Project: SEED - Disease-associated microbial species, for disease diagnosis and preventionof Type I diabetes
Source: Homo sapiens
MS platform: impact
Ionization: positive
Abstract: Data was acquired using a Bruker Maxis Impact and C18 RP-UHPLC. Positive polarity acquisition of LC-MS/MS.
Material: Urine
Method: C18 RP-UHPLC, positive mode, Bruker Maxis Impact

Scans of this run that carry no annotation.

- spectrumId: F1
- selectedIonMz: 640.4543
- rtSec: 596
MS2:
226.956 <1067>
322.871 <655>
337.105 <871>
365.145 <689>
390.861 <1439>
637.449 <1014>
637.564 <655>
637.953 <1365>
638.454 <790>
640.455 <9999>

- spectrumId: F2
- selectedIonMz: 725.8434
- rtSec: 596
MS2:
226.954 <104>
409.277 <112>
438.290 <116>
438.797 <110>
447.301 <94>
467.319 <136>
467.818 <105>
496.837 <99>
563.379 <93>
725.844 <9999>

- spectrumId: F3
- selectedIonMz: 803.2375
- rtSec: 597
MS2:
226.953 <243>
389.252 <141>
467.318 <144>
496.336 <176>
554.378 <190>
744.851 <149>
800.550 <3137>
801.053 <2546>
801.554 <1507>
803.235 <9999>

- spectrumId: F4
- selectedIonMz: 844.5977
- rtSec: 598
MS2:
226.955 <105>
737.516 <89>
802.912 <110>
803.224 <92>
803.564 <162>
815.573 <313>
816.075 <242>
816.570 <86>
822.243 <86>
844.595 <9999>

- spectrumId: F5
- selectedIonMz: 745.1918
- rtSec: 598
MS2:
438.297 <169>
496.340 <125>
525.360 <127>
725.513 <1015>
725.844 <1053>
726.180 <692>
726.516 <293>
726.845 <117>
737.513 <122>
745.192 <9999>

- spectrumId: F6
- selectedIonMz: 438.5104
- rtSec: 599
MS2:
184.888 <147>
438.510 <9999>

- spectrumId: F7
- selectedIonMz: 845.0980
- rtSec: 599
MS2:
226.955 <63>
389.259 <87>
447.298 <113>
505.346 <69>
803.230 <76>
803.570 <86>
815.574 <85>
843.586 <578>
845.099 <9999>

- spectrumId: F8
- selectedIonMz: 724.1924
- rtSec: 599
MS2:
226.955 <6347>
438.296 <3091>
467.315 <4196>
525.354 <2734>
679.472 <2881>
720.504 <9999>
720.848 <3174>
721.006 <6908>
721.514 <5449>
722.481 <3298>

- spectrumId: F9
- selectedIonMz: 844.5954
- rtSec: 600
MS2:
117.092 <53>
175.135 <60>
186.127 <52>
389.259 <59>
447.299 <84>
505.334 <51>
563.388 <65>
621.425 <64>
795.555 <51>
844.596 <9999>

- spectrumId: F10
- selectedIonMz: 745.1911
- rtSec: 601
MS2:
226.952 <113>
265.966 <117>
438.294 <157>
467.316 <119>
496.341 <109>
725.511 <625>
725.839 <644>
726.176 <362>
726.506 <166>
745.192 <9999>

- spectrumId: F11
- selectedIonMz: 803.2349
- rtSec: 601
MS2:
226.952 <220>
467.321 <226>
496.341 <188>
612.430 <151>
744.857 <171>
745.190 <165>
800.553 <248>
801.049 <257>
801.555 <214>
803.237 <9999>

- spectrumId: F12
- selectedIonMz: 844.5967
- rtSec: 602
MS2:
117.092 <57>
186.127 <71>
389.255 <61>
447.297 <70>
505.341 <71>
563.383 <65>
621.429 <76>
679.467 <62>
737.516 <57>
844.595 <9999>

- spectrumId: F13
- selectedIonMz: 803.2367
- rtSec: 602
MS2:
226.956 <336>
438.292 <153>
467.320 <183>
496.339 <172>
525.364 <181>
744.863 <174>
745.198 <235>
745.529 <140>
801.056 <222>
803.235 <9999>

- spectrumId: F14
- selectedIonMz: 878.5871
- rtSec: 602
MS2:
843.581 <409>
844.084 <355>
844.594 <9667>
845.097 <9999>
845.602 <5595>
846.102 <2499>
846.605 <660>

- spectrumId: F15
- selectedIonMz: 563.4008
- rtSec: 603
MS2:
90.978 <1999>
158.966 <6669>
226.954 <9999>
380.255 <959>
389.257 <2276>
409.275 <1143>
438.296 <1411>
447.300 <2018>
467.319 <889>
561.392 <1251>

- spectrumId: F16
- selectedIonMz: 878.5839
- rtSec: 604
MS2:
843.595 <398>
844.091 <494>
844.595 <9999>
845.098 <9276>
845.598 <6352>
846.100 <2107>
846.599 <543>

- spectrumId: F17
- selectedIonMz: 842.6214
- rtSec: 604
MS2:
117.092 <6371>
186.127 <5053>
226.955 <9535>
389.256 <5722>
447.300 <6596>
505.342 <7680>
563.385 <9076>
621.424 <7729>
679.471 <9999>
737.517 <5195>

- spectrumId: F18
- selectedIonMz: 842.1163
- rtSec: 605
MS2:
117.092 <3733>
175.137 <3442>
226.955 <9999>
362.930 <3672>
389.256 <4812>
447.303 <4165>
505.341 <5952>
563.386 <4628>
621.423 <5073>
679.469 <4453>

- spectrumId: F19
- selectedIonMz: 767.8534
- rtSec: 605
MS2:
158.964 <635>
226.954 <3005>
744.857 <7758>
745.191 <9999>
745.526 <5497>
745.861 <2575>
746.201 <1443>
746.523 <633>
764.538 <639>
765.036 <639>

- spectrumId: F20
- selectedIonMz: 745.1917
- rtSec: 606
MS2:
409.271 <115>
438.293 <150>
467.314 <151>
496.337 <105>
525.360 <127>
679.468 <107>
725.506 <163>
725.846 <219>
726.180 <108>
745.191 <9999>

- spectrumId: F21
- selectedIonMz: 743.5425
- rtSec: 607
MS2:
226.954 <7006>
265.966 <6327>
389.261 <6127>
438.294 <9999>
467.314 <7743>
496.335 <8124>
554.382 <6664>
679.474 <5829>
725.512 <9359>
725.842 <8144>

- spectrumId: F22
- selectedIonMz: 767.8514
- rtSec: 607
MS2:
158.966 <756>
226.955 <3288>
362.930 <452>
744.856 <9047>
745.190 <9999>
745.526 <7089>
745.860 <3642>
746.194 <1218>
746.539 <473>
765.033 <395>

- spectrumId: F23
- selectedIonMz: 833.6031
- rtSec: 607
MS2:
226.955 <1723>
447.303 <1152>
505.344 <759>
563.386 <955>
679.461 <1012>
829.573 <2812>
830.075 <9999>
830.574 <5790>
831.078 <2583>
831.569 <976>

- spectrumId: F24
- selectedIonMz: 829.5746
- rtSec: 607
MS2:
226.954 <2189>
352.903 <543>
621.426 <645>
802.903 <1416>
803.232 <5317>
803.567 <3933>
803.905 <2411>
804.234 <986>
804.567 <529>
829.572 <9999>

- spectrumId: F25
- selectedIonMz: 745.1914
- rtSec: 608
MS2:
409.272 <130>
438.292 <94>
447.297 <87>
467.313 <142>
467.815 <81>
496.337 <131>
525.359 <105>
725.846 <92>
726.181 <117>
745.191 <9999>

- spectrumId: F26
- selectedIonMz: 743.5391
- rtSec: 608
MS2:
226.954 <6796>
409.274 <7753>
438.293 <9999>
467.818 <8051>
496.340 <6816>
525.357 <7641>
554.382 <6196>
725.508 <7958>
725.842 <7114>
737.516 <7060>

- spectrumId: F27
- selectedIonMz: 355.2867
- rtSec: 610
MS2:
80.949 <574>
90.978 <1227>
216.925 <408>
353.269 <408>
355.287 <9999>

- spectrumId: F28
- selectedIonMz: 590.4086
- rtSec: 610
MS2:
158.964 <134>
252.880 <115>
320.871 <179>
380.247 <90>
570.724 <210>
571.072 <115>
587.556 <389>
588.414 <184>
588.579 <95>
590.409 <9999>

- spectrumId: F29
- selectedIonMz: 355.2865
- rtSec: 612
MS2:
80.947 <321>
90.976 <1114>
158.968 <492>
216.925 <515>
218.925 <349>
353.229 <333>
355.287 <9999>

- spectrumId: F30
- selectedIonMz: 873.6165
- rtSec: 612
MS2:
117.093 <71>
226.955 <160>
447.298 <75>
505.348 <75>
563.384 <97>
679.471 <89>
737.507 <78>
844.591 <102>
845.093 <80>
873.617 <9999>

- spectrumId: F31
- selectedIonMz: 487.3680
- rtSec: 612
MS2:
80.949 <369>
90.978 <1506>
129.989 <324>
158.966 <2163>
216.925 <1673>
217.084 <665>
226.955 <1231>
240.918 <349>
485.362 <521>
487.368 <9999>

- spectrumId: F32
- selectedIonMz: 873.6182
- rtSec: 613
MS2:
117.092 <74>
157.106 <61>
186.126 <75>
226.955 <87>
447.297 <98>
505.340 <85>
563.382 <82>
621.425 <80>
737.510 <60>
873.617 <9999>

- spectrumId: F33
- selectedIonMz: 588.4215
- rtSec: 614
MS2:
216.927 <7515>
226.954 <6088>
371.249 <5034>
389.257 <9658>
409.277 <7207>
447.297 <9999>
467.318 <7446>
505.345 <7549>
563.381 <5713>
564.385 <5170>

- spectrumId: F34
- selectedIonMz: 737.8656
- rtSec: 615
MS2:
226.954 <7402>
380.252 <5532>
389.256 <3857>
409.274 <6264>
438.293 <9999>
438.797 <3828>
447.297 <4824>
467.314 <9379>
496.339 <7343>
525.359 <6201>

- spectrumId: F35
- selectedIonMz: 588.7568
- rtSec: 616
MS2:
158.966 <3022>
351.232 <3281>
389.256 <9999>
409.276 <3955>
438.296 <3181>
447.300 <5546>
496.342 <3877>
503.323 <2883>
505.338 <6640>
563.383 <8647>

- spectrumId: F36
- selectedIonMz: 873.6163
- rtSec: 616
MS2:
117.093 <51>
226.954 <57>
447.298 <55>
563.382 <62>
621.423 <51>
679.465 <72>
737.508 <64>
873.616 <9999>

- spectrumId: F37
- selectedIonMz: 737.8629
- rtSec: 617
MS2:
226.955 <5283>
380.250 <5112>
409.273 <6996>
438.295 <9999>
447.297 <4365>
467.313 <7978>
496.336 <6845>
525.362 <5776>
525.859 <3762>
554.379 <4572>

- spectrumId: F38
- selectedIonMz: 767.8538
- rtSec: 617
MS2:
226.955 <1654>
362.931 <348>
744.856 <9364>
745.192 <9999>
745.526 <7128>
745.862 <3601>
746.194 <1350>
746.529 <658>
764.543 <440>

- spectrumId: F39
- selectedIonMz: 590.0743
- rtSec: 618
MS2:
447.300 <54>
590.074 <9999>

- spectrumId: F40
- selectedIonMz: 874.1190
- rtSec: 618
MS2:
447.299 <65>
563.383 <64>
621.427 <68>
737.514 <62>
872.611 <346>
874.119 <9999>

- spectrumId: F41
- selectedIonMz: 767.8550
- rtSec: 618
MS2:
226.955 <1452>
362.933 <334>
744.858 <9696>
745.192 <9999>
745.527 <6791>
745.861 <4018>
746.198 <1529>
746.524 <664>
764.199 <309>
764.540 <441>

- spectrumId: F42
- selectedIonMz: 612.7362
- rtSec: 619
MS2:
158.966 <486>
226.953 <611>
590.075 <8344>
590.410 <9999>
590.746 <4936>
591.077 <2766>
591.415 <532>
609.427 <1914>
609.756 <2215>
610.098 <812>

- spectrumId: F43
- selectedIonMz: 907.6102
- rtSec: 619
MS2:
226.954 <1185>
362.931 <766>
430.918 <368>
873.616 <9999>
874.118 <8905>
874.622 <5078>
875.122 <2157>
875.617 <499>

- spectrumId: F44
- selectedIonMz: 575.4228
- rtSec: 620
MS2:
158.964 <935>
175.958 <401>
216.923 <513>
226.953 <926>
261.110 <707>
337.107 <1280>
573.336 <448>
573.411 <771>
575.422 <9999>

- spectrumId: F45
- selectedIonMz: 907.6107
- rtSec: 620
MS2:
226.954 <1877>
362.932 <924>
430.919 <805>
873.617 <9999>
874.118 <8466>
874.620 <5307>
875.122 <2333>
875.617 <622>
903.646 <526>
904.133 <407>

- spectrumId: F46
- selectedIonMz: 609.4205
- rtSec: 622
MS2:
129.990 <516>
158.966 <484>
226.955 <467>
265.963 <378>
590.078 <1390>
590.412 <1249>
590.743 <699>
591.080 <310>
607.920 <519>
609.422 <9999>

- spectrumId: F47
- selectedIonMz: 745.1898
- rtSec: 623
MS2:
226.955 <53>
380.254 <53>
409.273 <83>
438.293 <102>
467.316 <93>
496.337 <87>
525.359 <74>
554.379 <63>
737.515 <68>
745.191 <9999>

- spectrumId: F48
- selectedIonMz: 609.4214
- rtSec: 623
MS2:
129.989 <177>
158.967 <137>
197.976 <111>
200.955 <128>
226.955 <133>
265.961 <111>
337.114 <96>
590.071 <327>
590.411 <267>
609.422 <9999>

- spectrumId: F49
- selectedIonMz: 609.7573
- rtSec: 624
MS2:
226.955 <75>
389.253 <65>
447.297 <62>
505.341 <66>
590.076 <106>
590.411 <86>
590.741 <60>
607.918 <129>
608.174 <252>
609.756 <9999>

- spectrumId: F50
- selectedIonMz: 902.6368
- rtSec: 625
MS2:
117.092 <93>
226.954 <411>
362.934 <197>
430.915 <280>
447.301 <113>
505.346 <107>
621.429 <105>
873.620 <200>
874.117 <173>
902.640 <9999>

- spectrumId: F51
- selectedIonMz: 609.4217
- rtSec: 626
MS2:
447.299 <81>
505.340 <57>
609.421 <9999>

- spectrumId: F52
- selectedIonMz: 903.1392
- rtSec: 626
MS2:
117.093 <100>
226.955 <312>
362.934 <148>
430.919 <127>
621.429 <111>
679.467 <81>
737.516 <81>
873.617 <109>
901.632 <887>
903.140 <9999>

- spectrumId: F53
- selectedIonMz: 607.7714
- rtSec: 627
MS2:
129.988 <5751>
158.966 <5888>
226.954 <9960>
265.966 <9999>
389.260 <7704>
409.272 <4055>
447.300 <7665>
467.312 <3532>
505.341 <6484>
605.440 <4516>

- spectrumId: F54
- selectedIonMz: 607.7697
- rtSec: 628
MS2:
117.092 <4873>
129.988 <6972>
158.965 <4829>
226.953 <5082>
265.965 <9999>
389.255 <8896>
447.300 <9374>
467.314 <4680>
505.335 <6049>
563.383 <7602>

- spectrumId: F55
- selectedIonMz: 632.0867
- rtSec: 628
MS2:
90.976 <486>
158.966 <2060>
226.954 <4912>
609.082 <684>
609.422 <8539>
609.755 <9999>
610.091 <5903>
610.425 <2425>
610.756 <500>
629.104 <434>

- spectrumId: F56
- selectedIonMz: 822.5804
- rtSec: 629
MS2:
158.966 <305>
216.925 <511>
226.953 <1045>
744.855 <409>
745.191 <565>
802.901 <1203>
803.232 <1235>
803.567 <1047>
803.907 <476>
822.582 <9999>

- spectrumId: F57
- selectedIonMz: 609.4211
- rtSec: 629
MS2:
389.257 <56>
447.299 <65>
609.421 <9999>

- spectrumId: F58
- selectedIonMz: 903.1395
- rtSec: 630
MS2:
186.125 <77>
226.953 <221>
430.920 <75>
447.296 <59>
505.342 <55>
621.423 <89>
679.470 <107>
795.553 <58>
901.630 <350>
903.139 <9999>

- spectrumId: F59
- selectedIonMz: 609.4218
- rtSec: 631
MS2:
447.295 <55>
609.421 <9999>

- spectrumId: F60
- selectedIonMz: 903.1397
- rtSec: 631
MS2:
186.126 <68>
226.953 <191>
362.930 <75>
430.919 <59>
621.424 <87>
737.512 <67>
901.628 <229>
903.139 <9999>
